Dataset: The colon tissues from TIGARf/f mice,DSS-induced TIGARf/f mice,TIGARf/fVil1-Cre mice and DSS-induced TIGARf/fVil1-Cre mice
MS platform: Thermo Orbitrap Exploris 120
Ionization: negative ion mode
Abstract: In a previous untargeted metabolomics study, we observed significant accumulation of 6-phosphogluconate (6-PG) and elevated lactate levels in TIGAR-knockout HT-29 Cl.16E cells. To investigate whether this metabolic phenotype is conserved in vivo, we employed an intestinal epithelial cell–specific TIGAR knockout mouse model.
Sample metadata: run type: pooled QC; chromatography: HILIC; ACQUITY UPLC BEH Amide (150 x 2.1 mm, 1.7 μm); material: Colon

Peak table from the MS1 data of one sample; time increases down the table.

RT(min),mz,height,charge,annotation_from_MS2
5.78,918.058,2.7e5,-,
5.79,418.000,4.7e5,1,
5.79,543.015,4.3e5,1,
5.79,564.997,3.1e5,-,
5.81,409.311,1.0e6,1,
6.01,498.355,3.1e5,1,
6.01,754.973,2.5e5,-,
6.02,1000.983,3.4e5,-,
6.02,918.979,3.4e5,-,
6.03,903.005,2.7e6,1,
6.03,649.009,2.1e6,1,
6.03,821.002,2.0e6,1,
6.03,731.012,1.8e6,1,
6.03,738.999,1.7e6,1,
6.03,567.006,1.5e6,1,
6.03,656.996,1.5e6,1,
6.03,813.014,1.1e6,1,
6.03,574.993,9.2e5,1,
6.03,895.017,8.0e5,1,
6.03,485.002,7.1e5,-,
6.03,554.007,6.1e5,-,
6.03,509.021,5.9e5,-,
6.03,627.018,5.7e5,-,
6.03,977.021,5.3e5,1,
6.03,636.010,5.3e5,-,
6.03,463.012,5.3e5,1,
6.03,492.990,4.8e5,-,
6.03,718.012,4.8e5,-,
6.03,472.004,4.7e5,-,
6.03,410.987,4.7e5,-,
6.03,390.000,4.5e5,-,
6.03,709.020,4.2e5,1,
6.03,545.014,4.1e5,1,
6.03,690.993,3.6e5,-,
6.03,402.999,3.3e5,-,
6.03,526.987,3.2e5,-,
6.03,791.024,2.9e5,-,
6.03,427.018,2.8e5,-,
6.03,591.024,2.8e5,-,
6.04,985.008,2.3e6,1,
6.04,1014.030,6.9e5,2,
6.04,932.026,6.0e5,1,
6.04,865.027,6.0e5,1,
6.04,1031.025,5.4e5,2,
6.04,772.996,2.7e5,-,
6.05,551.032,1.1e8,1,
6.05,633.035,9.7e7,1,
6.05,715.038,8.5e7,1,
6.05,469.029,8.2e7,1,
6.05,797.041,3.8e7,1,
6.05,879.044,2.5e7,1,
6.05,961.047,1.9e7,1,
6.05,1043.050,1.1e7,1,
6.05,1002.049,2.8e6,2,
6.05,619.019,2.4e6,1,
6.05,537.016,2.1e6,1,
6.05,701.022,2.0e6,1,
6.05,920.046,1.6e6,1,
6.05,455.013,1.4e6,1,
6.05,1043.554,1.2e6,1,
6.05,961.548,1.1e6,1,
6.05,783.025,9.8e5,1,
6.05,920.549,7.5e5,-,
6.05,947.032,5.5e5,1,
6.05,891.026,5.4e5,2,
6.05,990.022,4.9e5,-,
6.05,879.546,4.1e5,-,
6.05,608.991,3.5e5,-,
6.05,1029.035,3.3e5,-,
6.05,932.528,3.1e5,2,
6.05,908.019,3.1e5,-,
6.05,1036.044,2.7e5,1,
6.05,1010.038,2.7e5,-,
6.05,534.016,2.5e5,-,
6.05,616.021,2.4e5,-,
6.06,973.028,7.7e5,1,
6.06,850.022,4.0e5,-,
6.06,990.525,2.7e5,-,
6.06,838.042,2.6e5,2,
6.07,973.531,3.9e5,-,
6.09,800.012,2.9e5,1,
6.11,836.977,2.4e5,1,
6.13,498.355,3.4e5,1,
6.16,409.311,8.4e5,1,
6.16,637.442,3.7e5,2,
6.17,524.358,5.6e5,2,
6.32,597.387,8.7e5,1,
6.37,695.508,3.3e5,1,
6.40,469.339,8.8e5,1,
6.42,436.165,1.2e6,1,
6.42,654.340,5.3e5,-,
6.42,392.201,4.8e5,-,
6.42,545.252,4.6e5,1,
6.42,676.322,4.3e5,1,
6.42,785.409,4.1e5,-,
6.42,523.270,4.0e5,-,
6.42,452.139,2.8e5,1,
6.42,807.391,2.7e5,-,
6.43,589.216,6.5e5,1,
6.43,605.190,3.2e5,1,
6.43,742.268,2.7e5,1,
6.81,546.253,3.8e5,1,
6.84,737.226,2.6e5,1,
6.85,912.325,8.4e5,1,
6.85,655.222,8.1e5,1,
6.85,398.119,4.7e5,1,
6.86,573.219,4.1e6,1,
6.86,402.164,3.5e6,1,
6.86,830.322,2.9e6,1,
6.86,659.267,1.2e6,1,
6.86,916.369,1.0e6,1,
6.86,833.296,4.8e5,1,
6.86,741.270,4.5e5,1,
6.86,998.372,3.8e5,1,
7.07,451.086,1.3e6,1,
7.07,688.124,5.2e5,1,
7.07,925.161,2.7e5,1,
7.07,533.089,2.5e5,1,
7.07,666.142,2.4e5,1,
7.08,540.170,3.3e5,1,
7.21,572.080,1.2e6,1,
7.21,594.062,2.5e5,1,
7.32,528.080,1.0e6,1,
7.32,544.053,7.1e5,1,
7.32,697.115,2.9e5,1,
7.32,522.062,2.7e5,1,
7.32,751.041,2.5e5,1,
7.33,550.062,5.7e5,1,
7.33,735.069,5.4e5,1,
7.33,719.097,4.5e5,1,
7.33,566.036,4.5e5,1,
7.33,713.085,4.2e5,1,
7.35,444.022,2.5e5,-,
7.77,628.056,3.3e6,1,
7.77,650.038,5.3e5,1,
7.77,710.059,4.1e5,1,
7.77,732.041,3.6e5,1,
7.77,713.033,2.5e5,1,
7.78,606.074,1.8e7,1,
7.78,644.032,6.4e5,1,
7.79,540.053,8.1e6,1,
7.79,662.101,5.5e6,1,
7.79,744.105,5.1e5,1,
7.79,562.035,3.7e5,1,
7.80,684.083,6.7e5,1,
7.89,603.075,3.7e5,1,
7.89,621.085,6.9e5,1,
7.91,613.140,2.5e6,1,
7.91,487.100,9.0e5,1,C14H25N4O11P2-
7.91,428.026,8.7e5,1,C11H16N3O11P2-
7.91,547.121,2.9e5,1,C16H29N4O13P2-
8.00,565.048,6.5e6,1,
8.00,445.053,1.4e6,1,Cdp-ethanolamine; C11H20N4O11P2 [M-H]-
8.00,587.030,1.3e6,1,
8.00,555.065,5.7e5,1,
8.00,677.112,3.4e5,1,
8.00,603.004,2.4e5,1,
8.01,628.150,2.7e5,1,
8.06,654.082,3.2e5,1,
8.06,676.064,3.1e5,1,
8.08,566.123,1.0e6,1,
8.10,562.048,2.5e5,1,
8.12,580.058,4.2e5,1,
8.13,629.135,2.7e5,1,
8.14,588.075,2.7e5,1,
8.56,579.027,6.4e5,1,C15H21N2O18P2-
8.66,652.171,3.5e5,1,
8.80,611.144,1.1e7,1,
8.80,633.126,2.6e6,1,
8.80,655.108,1.1e6,1,
8.80,667.064,7.1e5,1,
8.80,677.090,5.1e5,1,
8.80,649.100,4.6e5,1,
8.80,794.210,2.9e5,1,
8.81,671.083,3.1e5,1,
11.65,409.311,6.0e6,1,
11.89,613.463,5.5e5,1,
12.51,401.898,3.6e5,-,
12.51,486.876,2.5e5,-,
12.90,435.359,4.5e5,1,
12.90,407.327,3.1e5,-,
